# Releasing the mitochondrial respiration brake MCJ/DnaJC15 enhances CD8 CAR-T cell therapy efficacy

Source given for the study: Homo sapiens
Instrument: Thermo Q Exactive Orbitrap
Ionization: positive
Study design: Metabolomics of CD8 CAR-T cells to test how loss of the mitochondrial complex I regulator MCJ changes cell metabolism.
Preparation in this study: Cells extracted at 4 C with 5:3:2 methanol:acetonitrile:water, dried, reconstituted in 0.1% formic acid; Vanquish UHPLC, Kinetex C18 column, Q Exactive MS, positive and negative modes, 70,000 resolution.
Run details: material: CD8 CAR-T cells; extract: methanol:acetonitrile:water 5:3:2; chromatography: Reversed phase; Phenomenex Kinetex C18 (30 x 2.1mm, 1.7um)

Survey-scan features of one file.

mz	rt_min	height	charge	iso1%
135.003	0.13	2.0e6	-	-
151.035	0.13	1.2e6	-	-
128.019	0.13	3.9e5	-	-
185.984	0.13	3.2e5	-	-
165.051	0.13	2.0e5	-	-
110.009	0.13	1.8e5	-	-
430.914	0.14	9.9e6	-	-
362.926	0.14	7.6e6	-	-
498.901	0.14	5.0e6	-	-
600.283	0.14	2.1e6	1	23
270.978	0.14	1.9e6	-	-
294.939	0.14	1.8e6	-	-
582.272	0.14	1.6e6	1	24
623.007	0.14	1.2e6	-	-
263.146	0.14	1.2e6	-	-
624.847	0.14	1.2e6	-	-
240.967	0.14	1.1e6	-	-
403.233	0.14	5.0e5	-	-
123.040	0.14	3.9e5	-	-
130.086	0.14	2.7e5	-	-
448.290	0.14	1.8e5	-	-
226.951	0.14	3.5e7	1	3
351.057	0.14	9.5e6	1	8
158.964	0.14	9.0e6	-	-
90.977	0.14	7.3e6	-	-
419.044	0.14	5.7e6	1	11
301.141	0.14	5.3e6	1	16
420.885	0.14	4.1e6	-	-
352.897	0.14	3.4e6	-	-
242.925	0.14	3.0e6	-	-
254.899	0.14	2.5e6	-	-
219.083	0.14	2.5e6	-	-
322.887	0.14	2.0e6	-	-
487.032	0.14	1.8e6	-	-
232.917	0.14	1.8e6	-	-
488.872	0.14	1.8e6	-	-
191.077	0.14	1.5e6	-	-
555.019	0.14	1.4e6	-	-
556.859	0.14	1.4e6	-	-
546.830	0.14	1.2e6	-	-
422.881	0.14	1.2e6	-	-
185.115	0.14	1.2e6	-	-
354.894	0.14	1.0e6	-	-
480.840	0.14	1.0e6	-	-
548.827	0.14	7.8e5	-	-
380.845	0.14	7.8e5	-	-
544.990	0.14	7.5e5	-	-
300.905	0.14	7.4e5	-	-
284.910	0.14	7.4e5	-	-
612.978	0.14	5.9e5	-	-
204.923	0.14	4.9e5	-	-
426.851	0.14	4.8e5	-	-
200.041	0.14	4.4e5	-	-
106.950	0.14	3.8e5	-	-
546.987	0.14	3.6e5	-	-
413.266	0.14	3.0e5	-	-
494.840	0.14	3.0e5	-	-
169.095	0.14	2.9e5	-	-
317.115	0.14	2.6e5	-	-
366.913	0.14	2.4e5	-	-
492.998	0.14	2.0e5	-	-
283.070	0.15	7.5e7	1	8
216.923	0.15	2.1e7	1	2
244.871	0.15	3.0e6	-	-
410.856	0.15	2.8e6	-	-
232.897	0.15	2.7e6	-	-
409.016	0.15	2.3e6	-	-
611.138	0.15	2.0e6	-	-
186.912	0.15	1.9e6	-	-
312.858	0.15	1.8e6	-	-
412.853	0.15	1.8e6	-	-
342.869	0.15	1.6e6	-	-
478.843	0.15	1.5e6	-	-
477.003	0.15	1.3e6	-	-
468.814	0.15	1.2e6	-	-
344.866	0.15	1.0e6	-	-
470.811	0.15	9.8e5	-	-
234.894	0.15	9.1e5	-	-
679.125	0.15	8.7e5	-	-
538.799	0.15	7.7e5	-	-
534.962	0.15	6.7e5	-	-
314.855	0.15	6.6e5	-	-
148.935	0.15	6.3e5	-	-
596.757	0.15	6.3e5	-	-
230.938	0.15	5.4e5	-	-
324.096	0.15	5.2e5	-	-
290.876	0.15	5.0e5	-	-
536.959	0.15	4.8e5	-	-
602.949	0.15	4.6e5	-	-
478.999	0.15	4.3e5	-	-
367.031	0.15	4.3e5	-	-
416.822	0.15	4.2e5	-	-
416.801	0.15	3.9e5	-	-
426.830	0.15	3.8e5	-	-
330.065	0.15	3.3e5	-	-
604.946	0.15	3.3e5	-	-
398.052	0.15	2.9e5	-	-
260.845	0.15	2.6e5	-	-
179.090	0.15	2.6e5	-	-
104.107	0.15	2.1e7	1	5
299.044	0.15	1.6e7	1	8
280.092	0.15	1.1e7	1	9
206.894	0.15	5.8e6	-	-
208.891	0.15	4.0e6	-	-
543.150	0.15	3.8e6	1	18
402.824	0.15	2.3e6	-	-
400.827	0.15	2.2e6	-	-
392.795	0.15	2.2e6	-	-
264.852	0.15	2.0e6	-	-
302.829	0.15	1.9e6	-	-
266.849	0.15	1.6e6	-	-
96.922	0.15	1.5e6	-	-
390.798	0.15	1.5e6	-	-
140.068	0.15	1.5e6	-	-
180.904	0.15	1.4e6	-	-
296.066	0.15	1.3e6	-	-
197.101	0.15	1.3e6	-	-
466.974	0.15	1.3e6	-	-
302.114	0.15	1.2e6	1	11
559.124	0.15	1.2e6	-	-
460.783	0.15	1.2e6	-	-
304.826	0.15	1.2e6	-	-
274.881	0.15	1.1e6	-	-
458.786	0.15	1.0e6	-	-
332.840	0.15	9.8e5	-	-
450.754	0.15	9.8e5	-	-
528.770	0.15	9.8e5	-	-
246.868	0.15	9.5e5	-	-
394.793	0.15	9.4e5	-	-
518.741	0.15	9.1e5	-	-
222.868	0.15	9.1e5	-	-
334.837	0.15	8.1e5	-	-
468.971	0.15	8.1e5	-	-
411.012	0.15	7.8e5	-	-
526.773	0.15	7.7e5	-	-
404.821	0.15	7.7e5	-	-
324.808	0.15	7.6e5	-	-
210.888	0.15	7.0e5	-	-
524.933	0.15	6.8e5	-	-
586.729	0.15	6.8e5	-	-
225.035	0.15	6.8e5	-	-
315.017	0.15	6.4e5	-	-
224.865	0.15	6.3e5	-	-
221.019	0.15	6.3e5	-	-
526.930	0.15	6.0e5	-	-
584.889	0.15	5.9e5	-	-
522.156	0.15	5.9e5	-	-
520.738	0.15	5.7e5	-	-
448.757	0.15	5.5e5	-	-
594.917	0.15	5.2e5	-	-
592.920	0.15	5.2e5	-	-
516.744	0.15	5.2e5	-	-
462.780	0.15	5.0e5	-	-
452.751	0.15	4.9e5	-	-
588.726	0.15	4.7e5	-	-
268.847	0.15	4.7e5	-	-
582.892	0.15	4.4e5	-	-
510.710	0.15	4.3e5	-	-
408.790	0.15	4.3e5	-	-
406.793	0.15	4.2e5	-	-
98.919	0.15	4.1e5	-	-
164.029	0.15	4.1e5	-	-
278.051	0.15	4.0e5	-	-
104.992	0.15	3.8e5	-	-
466.749	0.15	3.8e5	-	-
584.732	0.15	3.7e5	-	-
530.767	0.15	3.6e5	-	-
326.805	0.15	3.6e5	-	-
360.787	0.15	3.5e5	-	-
418.798	0.15	3.4e5	-	-
474.780	0.15	3.3e5	-	-
112.896	0.15	3.2e5	-	-
238.863	0.15	2.5e5	-	-
358.999	0.15	2.3e5	-	-
603.106	0.15	2.2e5	-	-
348.835	0.15	2.1e5	-	-
150.014	0.15	1.9e5	-	-
318.803	0.15	1.8e5	-	-
261.088	0.16	1.3e8	1	9
203.053	0.16	2.6e7	1	6
341.029	0.16	6.0e6	1	8
191.040	0.16	4.0e6	-	-
219.027	0.16	3.3e6	1	7
382.767	0.16	9.4e5	-	-
205.068	0.16	8.2e5	-	-
138.906	0.16	7.8e5	-	-
380.770	0.16	7.0e5	-	-
244.079	0.16	6.2e5	-	-
384.764	0.16	5.4e5	-	-
322.811	0.16	5.4e5	-	-
440.725	0.16	5.2e5	-	-
508.713	0.16	4.9e5	-	-
357.002	0.16	4.7e5	-	-
442.722	0.16	4.6e5	-	-
140.082	0.16	4.1e5	-	-
214.006	0.16	3.9e5	-	-
271.965	0.16	3.5e5	-	-
414.961	0.16	3.2e5	-	-
160.035	0.16	2.7e5	-	-
568.669	0.16	2.4e5	-	-
